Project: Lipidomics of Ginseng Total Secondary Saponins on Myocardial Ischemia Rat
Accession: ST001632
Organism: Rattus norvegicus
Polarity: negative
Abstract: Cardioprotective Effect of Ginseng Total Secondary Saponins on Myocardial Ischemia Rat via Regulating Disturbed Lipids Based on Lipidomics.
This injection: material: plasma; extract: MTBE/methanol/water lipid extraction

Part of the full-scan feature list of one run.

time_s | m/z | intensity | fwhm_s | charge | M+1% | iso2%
1399 | 418.294 | 1.6e3 | 8 | - | - | -
1399 | 859.693 | 1.6e3 | 30 | - | - | -
1402 | 941.640 | 1.8e3 | 14 | - | - | -
1403 | 885.552 | 1.4e3 | 19 | - | - | -
1404 | 790.582 | 1.7e3 | 24 | - | - | -
1409 | 718.530 | 1.6e3 | 7 | - | - | -
1412 | 628.414 | 1.1e3 | 11 | - | - | -
1414 | 831.596 | 1.2e3 | 13 | - | - | -
1416 | 836.567 | 1.5e3 | 63 | - | - | -
1421 | 713.452 | 1.3e3 | 13 | - | - | -
1422 | 826.535 | 1.3e3 | 13 | - | - | -
1422 | 418.294 | 1.2e3 | 20 | - | - | -
1422 | 736.481 | 1.2e3 | 9 | - | - | -
1431 | 831.597 | 1.9e3 | 7 | - | - | -
1432 | 830.562 | 1.6e3 | 16 | - | - | -
